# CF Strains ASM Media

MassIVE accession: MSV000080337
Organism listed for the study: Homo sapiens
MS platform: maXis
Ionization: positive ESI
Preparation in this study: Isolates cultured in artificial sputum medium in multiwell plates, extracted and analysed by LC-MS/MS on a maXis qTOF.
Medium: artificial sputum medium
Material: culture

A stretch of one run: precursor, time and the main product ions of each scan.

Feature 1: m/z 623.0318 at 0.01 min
226.9775;76
229.0319;72
248.9791;56
269.9378;59
289.9422;79
331.9500;77
332.9418;70
351.9630;128
353.9543;91
372.8642;57
393.9722;276
395.9675;62
411.9756;89
413.9752;91
415.9736;228
455.9888;215
457.9847;123
475.9934;210
477.9882;304
478.0514;57
478.9794;74
540.0059;904
540.0845;55
541.0132;73
558.0177;435
559.0123;82
621.2872;56
623.0331;1000

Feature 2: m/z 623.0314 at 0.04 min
186.9639;55
188.9615;55
190.9863;65
224.9779;78
267.9393;52
269.9402;76
289.9420;122
329.9597;65
331.9570;126
349.9629;82
353.9605;78
373.9631;59
391.9746;57
393.9695;80
395.9684;67
413.9772;76
415.9749;117
416.9671;61
435.9925;61
455.9856;185
457.9861;86
475.9951;210
477.9885;350
478.9946;74
540.0072;1000
541.0051;118
558.0151;312
623.0309;787

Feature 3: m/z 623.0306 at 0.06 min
125.9923;61
248.9183;54
250.9062;64
267.9325;69
274.9321;70
287.9505;53
289.9449;72
290.9257;129
331.9539;113
332.9348;65
351.9570;71
354.9374;66
371.9703;54
373.9631;81
393.9741;308
396.9547;58
413.9759;91
415.9722;85
455.9828;164
475.9929;160
476.9915;64
477.9903;164
540.0076;1000
542.0040;70
558.0142;239
559.0164;54
602.0242;72
623.0306;944

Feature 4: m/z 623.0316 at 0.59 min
227.9950;81
267.9466;67
269.9308;67
270.9862;74
289.9453;63
290.9337;75
311.9450;109
325.8775;60
331.9503;117
333.9451;68
351.9600;70
352.0191;75
371.9683;106
393.9684;287
411.9792;89
413.9814;142
415.9714;87
455.9888;132
457.9790;96
475.9954;279
477.9879;557
540.0052;934
541.0059;97
558.0137;600
559.0258;72
602.0173;81
621.3973;75
623.0323;1000

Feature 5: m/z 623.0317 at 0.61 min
125.9930;60
227.9917;62
287.9491;93
288.9297;80
289.9440;102
309.9481;79
331.9521;68
349.9599;105
351.9597;76
353.9570;64
393.9720;206
395.9624;66
411.9728;68
413.9753;234
415.9735;194
416.9666;76
455.9879;228
457.9836;79
475.9931;207
476.0835;58
477.9898;516
478.9820;97
495.9950;68
540.0074;904
558.0165;449
559.0184;102
602.0234;54
623.0308;1000

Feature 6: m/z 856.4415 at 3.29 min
159.0992;142
185.1633;128
272.1312;142
284.1244;208
354.1059;152
358.1648;180
385.1977;142
385.2406;140
397.2105;339
434.2240;133
439.2173;133
452.1466;135
468.2642;149
470.1428;126
474.1555;130
496.2754;495
497.2565;154
498.3101;133
500.2734;142
527.2330;140
610.3088;185
615.3067;137
643.3314;1000
644.0195;178
644.3265;173
650.0892;126
683.5186;128
856.4390;187

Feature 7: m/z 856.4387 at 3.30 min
120.0846;193
160.0409;178
186.1225;147
214.1130;294
256.1284;159
284.1224;458
285.1241;383
300.1154;140
343.2047;137
397.2109;178
417.2358;137
496.2311;140
496.2811;234
539.3656;149
565.3394;130
585.1917;149
589.3248;166
593.2830;145
594.2815;142
610.3114;190
643.3306;1000
644.0095;157
644.1223;135
644.3367;513
692.2931;130
698.8149;130
854.4751;149
856.4468;277

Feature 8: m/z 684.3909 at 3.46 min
62.8882;162
102.0548;148
157.0993;150
185.1663;289
213.0995;152
214.0896;146
215.1375;208
222.0296;164
230.1138;1000
230.1714;148
231.1104;185
235.1092;263
243.1342;915
244.1389;219
329.1870;192
343.2042;159
356.2178;665
357.2224;199
363.1855;148
370.1933;146
403.1693;152
410.0919;192
412.6925;189
427.3033;208
428.2875;150
455.2789;213
622.0234;146
681.3157;159

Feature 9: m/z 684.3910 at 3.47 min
129.1020;311
156.0995;124
158.8209;138
183.0701;138
185.0874;151
203.1004;148
227.1264;221
227.1684;128
230.1141;1000
231.1223;155
232.0540;148
237.1753;132
243.1326;468
284.1714;126
290.1099;136
329.1858;138
356.2141;266
357.2176;151
358.2295;171
408.2302;200
453.2839;128
456.2747;134
550.1569;126
574.2786;142
590.4831;128
622.0279;289
633.2955;126
644.0158;183

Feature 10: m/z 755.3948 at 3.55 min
86.0950;187
175.0667;108
184.1069;267
204.1274;108
211.1360;105
212.1017;1000
213.1051;111
217.0815;105
229.1172;193
229.1530;788
230.1606;253
262.1466;101
309.1464;105
354.1638;109
412.7009;111
428.2138;106
440.2481;666
441.2529;117
479.2639;101
479.8646;125
527.2482;108
544.2826;265
545.2797;122
555.8932;101
556.1698;109
606.2869;106
622.1550;114
654.3333;112

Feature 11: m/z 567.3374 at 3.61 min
86.0972;129
110.0703;132
147.0749;125
169.1344;226
181.0399;136
184.1073;129
195.0737;134
230.1104;322
233.1579;136
248.1242;149
257.1858;132
269.1391;132
269.1619;138
287.1552;162
295.1628;1000
296.1619;309
297.1671;123
310.1363;151
311.1348;132
328.2252;360
328.2686;123
338.1311;175
385.2134;162
437.2741;200
438.2057;145
450.7108;171
472.1018;173
522.1924;132

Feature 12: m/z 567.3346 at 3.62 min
120.0821;183
121.0859;91
136.0745;86
138.1499;100
154.0894;100
166.0897;85
174.1342;106
182.0794;188
189.0900;93
197.1272;165
213.1224;89
217.0962;79
221.0889;86
226.1259;81
228.0924;109
233.0365;105
235.1228;82
241.0888;131
258.1494;79
275.1137;91
295.1626;1000
296.1643;216
338.1395;110
339.1916;158
347.0199;85
437.2126;91
490.7732;88
503.9975;81
